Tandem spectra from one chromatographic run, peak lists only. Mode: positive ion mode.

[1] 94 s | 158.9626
130.064:100
117.055:56
131.068:24
115.053:22
97.968:22
95.084:16
103.056:16
116.059:15
143.070:13
102.043:12

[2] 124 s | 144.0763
144.079:100
115.053:96
117.056:61
117.067:42
142.064:18
116.058:14
128.049:12
127.053:11
118.063:5
103.052:5

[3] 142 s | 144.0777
115.053:100
144.079:94
117.056:62
142.064:19
116.058:16
127.053:12
128.048:10
118.061:6
103.052:5
129.054:4

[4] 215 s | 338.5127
244.165:100
110.070:47
226.128:33
129.101:26
240.126:25
147.112:22
226.154:16
312.153:15
217.133:14
266.160:13

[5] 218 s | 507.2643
507.265:100
110.069:75
244.167:49
129.101:21
199.106:15
395.204:13
147.111:12
266.160:12
395.057:11
244.127:11

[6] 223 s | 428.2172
422.213:100
380.172:58
217.118:31
422.881:26
314.171:21
380.673:21
428.216:14
356.180:11
296.159:10
423.217:9

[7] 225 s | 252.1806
132.079:100
193.135:86
120.079:80
105.068:74
130.064:46
110.070:43
163.085:43
164.094:36
149.071:33
252.180:31

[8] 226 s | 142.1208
115.053:100
117.066:95
128.048:85
120.046:38
116.050:32
97.967:27
118.064:22
126.966:19
142.119:19
126.092:17

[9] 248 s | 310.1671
104.051:100
244.165:98
147.111:30
217.133:28
120.079:25
251.120:23
245.130:17
129.101:16
279.116:15
130.048:14

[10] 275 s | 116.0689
103.052:100
95.083:20
95.047:19
104.055:17
105.045:15
102.045:13
113.104:13
97.013:11

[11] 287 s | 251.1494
120.078:100
110.070:57
129.100:43
95.058:32
132.080:28
95.083:27
105.069:27
111.071:23
115.052:17
113.962:16

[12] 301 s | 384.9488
156.137:100
384.949:93
116.069:13
213.160:12
229.154:9
185.165:7
157.141:7
379.274:5
376.145:5
124.110:5

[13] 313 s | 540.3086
215.139:100
200.139:49
228.134:26
417.740:15
216.142:13
316.187:11
326.207:10
426.745:8
418.241:7
308.197:6

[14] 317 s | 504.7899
230.113:100
116.069:42
229.097:25
173.130:16
229.154:15
244.130:13
213.085:10
231.116:9
503.214:9
501.294:8

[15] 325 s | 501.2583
230.113:100
116.069:12
231.116:10
213.087:9
337.224:7
365.219:6
215.139:4
173.128:4
261.123:4
501.259:4

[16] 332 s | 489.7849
326.207:100
229.154:67
203.102:50
173.128:27
453.246:22
340.161:20
226.118:18
171.149:16
327.209:13
263.138:11

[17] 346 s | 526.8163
526.817:100
229.154:73
441.764:29
442.264:16
230.158:11
215.139:10
461.271:9
116.069:8
171.112:7
470.276:7

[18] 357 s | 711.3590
428.213:100
429.216:24
323.170:20
229.154:20
244.130:19
326.207:17
391.233:14
344.183:14
698.390:13
213.123:13

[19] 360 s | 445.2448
235.143:100
136.074:98
229.154:96
383.228:89
263.139:46
399.202:40
245.128:35
217.133:31
286.175:24
155.080:21

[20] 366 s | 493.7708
116.069:100
235.143:23
229.155:19
365.216:17
337.224:13
263.138:12
245.128:12
399.202:11
136.074:11
480.284:8

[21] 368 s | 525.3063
120.079:100
313.154:85
185.165:53
213.159:47
229.154:39
116.070:21
136.074:17
314.159:15
183.148:13
121.082:13

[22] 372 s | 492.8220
116.069:100
492.821:74
316.224:35
435.291:28
330.221:27
229.154:16
316.725:15
378.746:13
136.075:11
330.725:11

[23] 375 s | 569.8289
245.113:100
360.191:85
229.155:68
116.069:58
361.197:31
132.100:30
358.196:30
230.113:29
227.102:29
215.139:28

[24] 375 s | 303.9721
144.080:100
95.058:46
157.108:41
109.099:40
167.062:39
194.127:32
129.101:31
120.080:30
136.075:22
106.113:22

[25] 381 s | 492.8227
229.154:100
124.110:77
244.130:45
213.159:41
245.127:40
383.229:35
217.133:34
185.165:31
116.069:29
399.201:27

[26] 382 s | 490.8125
481.808:100
482.308:44
124.111:29
229.154:28
383.228:20
482.811:15
244.129:15
213.160:12
399.202:12
245.128:12

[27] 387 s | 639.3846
229.154:100
215.139:54
183.149:47
326.206:45
245.113:41
116.069:31
170.081:25
128.071:25
217.134:25
261.122:24

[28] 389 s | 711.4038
344.181:100
496.312:20
227.102:20
583.325:14
345.184:13
397.244:9
497.316:9
711.407:8
199.109:7
475.790:6

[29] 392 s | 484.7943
297.186:100
345.712:100
132.100:82
397.244:41
297.688:33
473.276:30
346.214:29
241.190:22
298.178:19
120.079:17

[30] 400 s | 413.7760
229.154:100
116.069:46
239.176:31
144.079:30
404.771:28
405.271:27
124.111:23
185.091:22
336.229:17
252.134:13

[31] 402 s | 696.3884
245.113:100
473.275:57
583.321:31
228.134:21
474.277:18
414.219:15
246.115:12
229.156:12
200.138:11
581.342:10

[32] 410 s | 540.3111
473.276:100
169.133:88
409.207:55
120.079:54
395.263:48
508.275:47
132.100:46
136.074:43
381.212:35
217.134:35

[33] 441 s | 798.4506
298.191:100
473.275:94
798.453:47
199.123:42
326.186:39
474.279:23
299.193:19
376.223:14
245.129:9
327.189:7

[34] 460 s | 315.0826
185.991:100
95.084:57
155.026:23
202.994:20
184.984:12
187.988:8
186.993:7
198.998:3

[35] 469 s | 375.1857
144.079:100
232.112:27
145.084:11
375.184:7
233.115:5

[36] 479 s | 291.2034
185.991:100
291.204:99
279.063:37
111.078:20
187.002:19
253.049:10
223.001:9
212.977:9
99.089:8
146.048:8

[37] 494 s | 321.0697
321.071:100
213.018:6
186.998:5
290.032:5
187.963:5
95.084:4
281.022:4
184.986:3
131.974:3
207.971:3

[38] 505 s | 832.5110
404.217:100
517.302:81
273.123:50
630.384:35
291.133:32
518.304:28
631.389:21
376.222:21
405.222:19
227.175:12

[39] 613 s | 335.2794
133.084:100
155.143:74
95.085:68
321.109:54
105.069:51
142.936:48
332.343:46
151.094:40
153.128:40
254.871:39

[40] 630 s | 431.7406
316.677:100
97.063:89
111.078:71
95.083:71
373.218:70
374.218:47
129.089:45
317.679:40
239.174:39
317.176:35

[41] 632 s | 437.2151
437.215:100
351.178:11
323.146:9
237.111:9
223.095:6
309.133:4
195.061:4
209.080:3
159.982:3
224.098:2

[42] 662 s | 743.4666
315.170:100
227.175:72
428.254:39
446.264:38
743.469:37
340.259:36
203.138:35
199.180:34
287.175:33
429.307:28

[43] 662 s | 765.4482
765.452:100
694.416:12
695.418:4
581.330:2
648.407:2
721.426:2
696.428:2
650.387:1
428.257:1
582.330:1

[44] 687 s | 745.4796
745.483:100
532.372:22
226.952:18
533.369:11
281.052:11
561.363:10
221.135:8
203.118:8
134.086:7
525.083:7

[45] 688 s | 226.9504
96.936:100
118.941:85
163.942:42
114.969:38
165.056:35
114.947:35
102.046:34
119.942:31
116.953:30
127.055:30

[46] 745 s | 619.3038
619.305:100
119.084:21
601.294:9
120.087:7
312.171:3
311.170:2
598.324:2
602.299:2
337.311:2
313.172:1

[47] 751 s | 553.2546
553.255:100
119.084:55
120.087:24
263.127:8
133.063:8
353.265:8
264.133:6
135.079:5
550.626:4
134.068:3

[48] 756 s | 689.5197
354.269:100
353.266:69
355.272:62
359.244:45
360.243:21
313.273:18
359.746:18
239.237:15
524.383:13
356.274:9

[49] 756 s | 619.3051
619.305:100
119.086:17
300.908:11
205.106:9
301.908:9
549.229:8
117.054:7
353.267:7
601.298:6
102.068:6

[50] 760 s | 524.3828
359.245:100
360.242:59
327.200:36
313.271:35
240.128:32
354.271:23
360.748:23
239.236:20
109.101:20
240.240:20

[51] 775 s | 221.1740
96.936:100
137.963:20
103.054:19
98.973:16
125.951:15
132.957:11
164.043:11
156.981:10
95.048:10
159.948:10

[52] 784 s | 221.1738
96.936:100
137.964:57
113.938:47
114.946:40
155.974:25
105.043:23
121.063:23
97.099:21
133.098:21
124.111:21

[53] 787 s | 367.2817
367.282:100
184.887:77
281.101:46
132.099:37
255.079:27
328.293:27
195.063:27
99.078:23
111.080:22
95.085:21

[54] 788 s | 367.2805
367.282:100
184.889:92
132.101:28
107.085:27
129.985:25
192.015:23
151.145:21
127.109:18
257.221:18
281.092:18

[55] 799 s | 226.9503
96.936:100
114.945:96
97.942:75
155.972:64
116.971:62
137.963:51
131.951:50
127.966:36
98.959:34
109.963:33

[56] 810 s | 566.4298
387.276:100
388.274:49
387.778:41
254.145:26
388.777:24
389.274:12
255.142:9
241.022:9
226.951:8
267.268:7

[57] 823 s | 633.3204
633.322:100
119.084:80
226.952:78
120.087:39
158.964:31
631.466:20
311.294:19
115.074:16
280.163:16
117.088:16

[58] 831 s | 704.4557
704.458:100
119.084:39
120.088:16
226.951:6
683.480:3
121.091:3
569.386:2
419.186:2
563.500:2
129.053:2

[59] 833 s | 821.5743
141.112:100
119.084:52
112.085:35
681.471:15
722.498:13
682.475:7
142.115:7
98.069:6
679.456:5
723.501:5

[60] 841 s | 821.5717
141.112:100
119.084:52
112.085:31
681.471:18
722.498:17
723.502:7
98.069:7
142.115:6
682.475:6
679.456:4

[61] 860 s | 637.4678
226.951:100
158.964:40
362.927:20
133.084:20
283.262:15
177.112:11
311.294:9
188.103:7
430.915:6
294.939:5

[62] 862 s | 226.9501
96.936:100
128.960:38
153.101:32
116.969:31
126.966:29
99.966:23
127.972:21
154.088:20
130.996:19
158.964:19

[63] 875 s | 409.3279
135.001:100
184.889:94
195.122:68
409.331:56
133.084:52
129.986:33
109.100:32
405.340:32
107.967:29
158.963:27

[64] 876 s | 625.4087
119.084:100
607.392:17
551.327:17
495.262:14
226.951:11
439.204:8
133.085:7
129.987:6
496.267:6
216.922:6

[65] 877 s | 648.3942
648.395:100
119.084:44
120.088:33
226.949:19
158.964:13
129.054:7
180.988:6
198.999:6
627.420:6
644.492:5

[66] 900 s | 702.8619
226.951:100
119.084:96
239.237:34
385.294:34
158.965:21
362.927:19
699.503:19
430.914:17
519.367:17
135.080:16

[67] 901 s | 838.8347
226.952:100
675.422:47
430.915:37
362.926:31
158.966:27
676.428:24
183.093:23
119.084:17
139.096:17
566.887:9

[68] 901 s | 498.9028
226.951:100
158.964:59
133.086:7
129.986:7
191.179:6
252.876:6
495.272:6
283.175:5
362.927:5
184.889:5

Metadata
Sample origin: Xenorhabdus
MS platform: impact
Preparation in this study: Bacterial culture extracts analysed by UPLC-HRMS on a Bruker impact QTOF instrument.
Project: Xenorhabdus Photorhabdus GoetheUni
MassIVE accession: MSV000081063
